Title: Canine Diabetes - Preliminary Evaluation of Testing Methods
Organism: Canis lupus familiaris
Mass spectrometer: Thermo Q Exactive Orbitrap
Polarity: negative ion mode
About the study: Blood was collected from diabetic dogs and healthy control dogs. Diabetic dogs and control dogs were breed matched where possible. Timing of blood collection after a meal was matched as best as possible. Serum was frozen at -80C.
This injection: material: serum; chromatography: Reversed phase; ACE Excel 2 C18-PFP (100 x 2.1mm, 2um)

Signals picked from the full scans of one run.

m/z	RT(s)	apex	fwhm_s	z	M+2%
346.9746	761	3.4e4	9	-	-
556.3255	762	9.9e4	4	-	-
450.2626	763	9.3e4	3	-	-
239.1288	764	1.2e5	4	-	-
500.2785	765	5.3e4	3	-	-
544.2678	765	4.3e4	4	1	-
393.1009	766	1.8e5	3	-	-
329.1525	766	1.1e5	3	-	-
351.1342	766	6.7e4	3	-	-
429.1508	766	6.4e4	3	-	-
219.0663	766	5.6e4	3	-	-
213.8799	766	3.1e4	26	-	-
383.2419	767	5.8e4	3	-	-
313.0785	767	3.2e5	4	1	17
528.2839	767	8.2e4	6	1	35
526.2933	767	5.7e4	4	1	-
396.0010	767	4.0e4	4	-	-
359.0843	767	3.0e4	3	-	-
606.3022	768	1.2e5	7	1	9
610.2455	768	3.3e4	8	-	-
347.1837	769	2.2e5	3	-	-
285.2070	770	7.7e4	4	-	-
90.9332	771	8.9e4	43	-	-
526.3171	773	4.5e4	3	-	-
249.1496	774	8.9e4	3	-	-
520.2683	774	5.0e4	5	-	-
214.0510	774	4.0e4	3	-	-
815.5543	774	3.6e4	47	-	-
116.9634	774	3.1e4	3	-	-
544.2679	774	2.1e5	5	1	-
568.2657	774	1.0e5	4	-	-
90.9332	774	9.0e4	6	-	-
229.1810	774	3.1e4	5	-	-
524.2781	775	1.6e5	3	-	-
99.9255	776	1.9e5	31	-	-
249.1130	776	1.1e5	3	-	-
263.1652	776	1.0e5	4	1	-
91.0296	776	3.4e4	31	-	-
383.2415	777	2.7e5	3	1	-
285.2071	777	1.5e5	3	-	-
351.2307	777	1.1e5	3	-	-
700.3055	778	3.6e4	3	-	-
632.3182	779	2.8e5	4	1	6
554.3023	779	2.4e5	4	1	25
636.2613	779	1.3e5	4	1	-
121.9047	779	1.2e5	66	-	-
157.0118	779	4.1e4	7	-	-
712.2630	779	3.5e4	2	-	-
622.2888	779	3.2e4	3	-	-
578.3022	779	3.3e5	3	1	28
295.1550	779	2.7e5	3	1	-
660.2614	779	1.9e5	3	1	-
309.2072	779	1.1e5	3	1	-
724.3068	779	4.8e4	5	1	-
736.2618	779	4.7e4	3	-	-
646.2902	779	3.7e4	3	-	-
145.9316	779	3.6e4	57	-	-
119.9075	780	3.6e5	82	-	-
612.3305	780	2.2e5	4	1	9
165.8944	780	1.7e5	68	-	-
164.8972	780	5.3e4	74	-	-
243.1963	780	3.7e4	5	-	-
153.8686	781	9.3e4	38	-	-
155.8657	781	5.9e4	39	-	-
120.9077	781	4.6e4	64	-	-
544.2660	782	1.6e5	4	1	-
576.2033	782	7.4e4	4	-	-
121.9441	782	3.5e4	5	-	-
212.9108	782	3.1e4	8	-	-
526.3154	783	4.1e5	3	1	-
524.2781	783	1.7e5	4	-	-
568.2653	783	1.1e5	3	-	-
146.9659	783	9.7e4	5	-	-
594.3027	783	3.2e4	3	-	-
333.2070	785	1.1e5	4	-	-
255.1601	785	8.2e4	3	-	-
211.1703	785	5.1e4	3	-	-
256.8462	785	4.2e4	6	-	-
265.1477	785	4.2e5	9	1	4
297.1528	785	1.9e5	25	-	-
313.2384	785	7.4e4	4	-	-
116.9638	785	3.1e4	6	-	-
612.3303	786	2.6e5	3	1	-
724.3065	786	4.2e4	4	-	-
656.3182	787	4.3e5	4	1	8
554.3021	787	4.0e5	4	1	33
578.3021	787	3.3e5	4	1	31
660.2612	787	2.4e5	4	1	14
504.3043	787	1.5e5	4	1	-
174.9260	787	1.1e5	15	1	-
196.0250	787	9.3e4	6	-	-
147.9268	787	8.3e4	118	1	-
130.9362	787	8.0e4	6	-	-
118.9237	787	6.7e4	40	-	-
101.9410	787	6.2e4	80	-	-
529.3104	787	4.8e4	3	-	-
736.2616	787	4.5e4	5	1	-
646.2896	787	3.7e4	5	-	-
127.9420	787	3.3e4	17	-	-
636.2610	788	3.1e5	4	1	13
